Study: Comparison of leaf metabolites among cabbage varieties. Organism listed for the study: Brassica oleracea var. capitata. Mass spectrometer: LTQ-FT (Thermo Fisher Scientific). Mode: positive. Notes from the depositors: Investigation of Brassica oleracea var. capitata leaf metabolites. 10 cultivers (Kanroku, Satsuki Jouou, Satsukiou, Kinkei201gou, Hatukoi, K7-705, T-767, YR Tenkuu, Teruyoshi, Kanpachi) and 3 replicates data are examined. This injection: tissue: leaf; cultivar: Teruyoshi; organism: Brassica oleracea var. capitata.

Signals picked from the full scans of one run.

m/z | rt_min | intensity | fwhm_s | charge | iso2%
616.502 | 52.89 | 2.5e4 | 29 | - | -
378.018 | 52.89 | 1.7e4 | 25 | - | -
266.232 | 52.89 | 1.4e4 | 8 | - | -
376.052 | 52.89 | 9.3e3 | 133 | - | -
795.565 | 52.92 | 1.2e4 | 26 | - | -
777.552 | 52.92 | 1.1e4 | 27 | - | -
382.029 | 52.95 | 3.4e4 | 50 | - | -
1451.952 | 52.95 | 1.2e4 | 15 | - | -
818.915 | 52.95 | 1.1e4 | 37 | - | -
696.350 | 52.95 | 7.1e3 | 6 | - | -
379.047 | 52.95 | 6.2e3 | 17 | - | -
223.543 | 52.97 | 1.2e4 | 34 | - | -
1121.734 | 52.97 | 1.2e4 | 12 | - | -
843.699 | 52.97 | 8.7e3 | 18 | - | -
236.168 | 53.00 | 7.4e3 | 23 | - | -
376.021 | 53.02 | 2.0e4 | 22 | - | -
700.572 | 53.05 | 1.6e4 | 22 | - | -
494.120 | 53.05 | 1.0e4 | 34 | - | -
1231.749 | 53.07 | 1.6e4 | 56 | - | -
555.175 | 53.07 | 1.3e4 | 22 | - | -
1037.427 | 53.07 | 1.1e4 | 12 | - | -
1286.170 | 53.07 | 1.0e4 | 11 | - | -
1105.595 | 53.07 | 8.1e3 | 16 | - | -
307.992 | 53.07 | 5.6e3 | 36 | - | -
493.117 | 53.13 | 4.0e4 | 121 | - | -
1028.517 | 53.13 | 1.3e4 | 46 | - | -
1101.632 | 53.13 | 9.6e3 | 53 | - | -
309.997 | 53.15 | 2.8e4 | 6 | - | -
703.213 | 53.15 | 1.9e4 | 34 | 1 | -
851.253 | 53.15 | 1.7e4 | 19 | - | -
1123.507 | 53.15 | 1.3e4 | 59 | - | -
1118.765 | 53.15 | 5.5e3 | 13 | - | -
727.348 | 53.18 | 2.2e4 | 19 | 1 | -
607.277 | 53.18 | 1.6e4 | 10 | - | -
1383.397 | 53.21 | 1.4e4 | 20 | 1 | -
818.413 | 53.21 | 1.2e4 | 11 | - | -
830.673 | 53.21 | 8.5e3 | 8 | - | -
1123.793 | 53.26 | 1.8e4 | 135 | - | -
729.369 | 53.26 | 1.6e4 | 66 | - | -
796.594 | 53.26 | 1.1e4 | 21 | - | -
999.292 | 53.26 | 9.8e3 | 17 | - | -
726.391 | 53.28 | 3.4e4 | 170 | - | -
1036.430 | 53.28 | 1.9e4 | 21 | - | -
816.613 | 53.28 | 1.2e4 | 43 | - | -
727.329 | 53.31 | 3.6e4 | 136 | - | -
377.051 | 53.31 | 7.7e3 | 38 | - | -
308.000 | 53.34 | 4.0e4 | 13 | - | -
309.998 | 53.34 | 2.9e4 | 19 | - | -
556.174 | 53.34 | 1.5e4 | 30 | - | -
1140.581 | 53.34 | 1.2e4 | 34 | - | -
778.229 | 53.34 | 7.3e3 | 16 | - | -
397.383 | 53.36 | 1.4e4 | 25 | - | -
1222.345 | 53.36 | 1.3e4 | 16 | - | -
235.168 | 53.36 | 8.4e3 | 22 | - | -
816.640 | 53.39 | 1.7e4 | 49 | - | -
430.371 | 53.42 | 2.9e4 | 61 | - | -
352.259 | 53.42 | 1.1e4 | 9 | - | -
1148.325 | 53.42 | 8.1e3 | 24 | - | -
496.117 | 53.44 | 1.3e4 | 14 | - | -
1295.367 | 53.47 | 9.5e3 | 13 | - | -
609.315 | 53.47 | 8.0e3 | 24 | - | -
308.000 | 53.49 | 3.9e4 | 9 | - | -
726.299 | 53.49 | 2.3e4 | 64 | - | -
378.018 | 53.49 | 1.7e4 | 21 | - | -
1139.694 | 53.49 | 8.6e3 | 22 | - | -
1126.617 | 53.49 | 7.2e3 | 19 | - | -
838.638 | 53.52 | 2.1e4 | 43 | - | -
497.111 | 53.52 | 1.3e4 | 32 | - | -
811.904 | 53.52 | 1.2e4 | 13 | - | -
610.307 | 53.52 | 9.6e3 | 9 | - | -
1123.825 | 53.52 | 9.5e3 | 40 | - | -
1443.404 | 53.52 | 8.3e3 | 13 | - | -
309.997 | 53.55 | 2.9e4 | 24 | - | -
1035.429 | 53.55 | 1.8e4 | 89 | - | -
696.350 | 53.58 | 1.2e4 | 16 | - | -
727.303 | 53.58 | 9.3e3 | 19 | - | -
728.332 | 53.58 | 7.9e3 | 29 | - | -
1125.613 | 53.60 | 3.1e4 | 207 | - | -
727.348 | 53.60 | 1.7e4 | 49 | - | -
1296.365 | 53.60 | 1.4e4 | 46 | - | -
236.168 | 53.60 | 1.2e4 | 27 | - | -
1137.697 | 53.60 | 8.8e3 | 10 | - | -
728.383 | 53.60 | 8.7e3 | 13 | - | -
628.173 | 53.60 | 7.3e3 | 14 | - | -
1127.692 | 53.63 | 1.7e4 | 56 | - | -
1139.575 | 53.63 | 1.6e4 | 86 | - | -
870.703 | 53.63 | 9.6e3 | 19 | - | -
1221.351 | 53.63 | 8.7e3 | 21 | - | -
810.955 | 53.63 | 6.9e3 | 18 | - | -
235.188 | 53.63 | 6.9e3 | 17 | - | -
1124.511 | 53.63 | 6.3e3 | 16 | - | -
376.021 | 53.66 | 1.8e4 | 21 | - | -
397.383 | 53.66 | 1.5e4 | 19 | - | -
818.915 | 53.68 | 1.2e4 | 18 | - | -
726.407 | 53.68 | 1.1e4 | 50 | - | -
1126.624 | 53.68 | 1.1e4 | 11 | - | -
999.292 | 53.68 | 9.4e3 | 15 | - | -
824.553 | 53.71 | 1.2e4 | 14 | - | -
1384.398 | 53.74 | 1.3e4 | 30 | - | -
223.543 | 53.74 | 8.0e3 | 22 | - | -
